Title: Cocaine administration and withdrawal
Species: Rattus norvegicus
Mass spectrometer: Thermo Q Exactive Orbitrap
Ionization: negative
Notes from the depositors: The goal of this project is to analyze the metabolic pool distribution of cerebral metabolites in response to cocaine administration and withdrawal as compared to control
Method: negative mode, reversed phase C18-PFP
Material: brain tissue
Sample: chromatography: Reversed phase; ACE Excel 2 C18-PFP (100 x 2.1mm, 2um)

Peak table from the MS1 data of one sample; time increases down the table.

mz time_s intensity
467.0 39 3.6e4
89.0 39 5.7e5
145.1 39 2.2e5
401.0 39 8.7e4
291.2 39 5.7e4
284.1 39 5.5e4
282.9 39 5.0e4
311.1 39 4.4e4
808.7 39 4.4e4
432.0 39 4.4e4
310.1 39 4.2e4
473.8 39 4.1e4
789.0 39 4.1e4
422.9 39 3.7e4
118.0 40 6.4e5
298.1 40 2.8e5
305.1 40 1.9e5
393.9 40 1.3e5
117.1 40 8.8e4
318.1 40 8.7e4
304.0 40 7.5e4
286.0 40 6.5e4
275.1 40 6.0e4
395.0 40 5.8e4
131.1 40 5.5e4
393.2 40 5.2e4
269.1 40 4.6e4
777.6 40 3.8e4
933.9 40 3.7e4
179.0 40 1.9e6
186.0 40 6.9e5
358.9 40 4.6e5
366.1 40 4.6e5
185.1 40 2.7e5
119.0 40 2.6e5
101.0 40 1.8e5
365.2 40 1.7e5
161.0 40 1.7e5
397.0 40 1.1e5
143.0 40 9.9e4
435.9 40 7.2e4
388.1 40 6.7e4
149.0 40 6.4e4
93.1 40 6.1e4
105.1 40 5.7e4
268.0 40 5.6e4
123.2 40 5.5e4
262.9 40 5.0e4
381.9 40 4.2e4
374.1 40 3.9e4
442.9 40 3.8e4
325.1 40 1.9e5
113.0 40 1.4e5
332.1 40 1.3e5
184.1 40 8.0e4
404.0 40 7.9e4
402.8 40 7.0e4
260.9 40 6.5e4
278.9 40 6.5e4
381.0 40 5.7e4
358.1 40 4.6e4
372.0 40 4.5e4
130.0 40 4.1e4
166.1 40 4.0e4
438.9 40 3.7e4
396.3 40 3.7e4
442.0 40 3.7e4
164.1 41 3.0e5
87.0 41 2.3e5
344.0 41 2.1e5
351.1 41 9.7e4
376.1 41 7.2e4
350.4 41 4.4e4
250.1 41 3.6e4
128.0 41 3.3e5
308.1 41 1.5e5
155.1 41 1.3e5
315.1 41 7.7e4
353.1 41 7.0e4
385.0 41 6.9e4
347.1 41 6.5e4
354.1 41 4.8e4
267.0 41 4.2e4
205.0 41 3.9e4
362.9 41 3.6e4
357.1 42 2.4e5
173.1 42 2.1e5
373.0 42 2.0e5
379.0 42 5.1e4
904.8 42 4.9e4
753.1 42 4.6e4
562.9 42 4.2e4
720.8 42 3.8e4
167.0 42 5.3e6
335.0 42 1.3e6
540.7 42 7.3e4
524.8 42 4.2e4
692.2 42 3.9e4
888.9 42 3.7e4
91.0 43 2.5e6
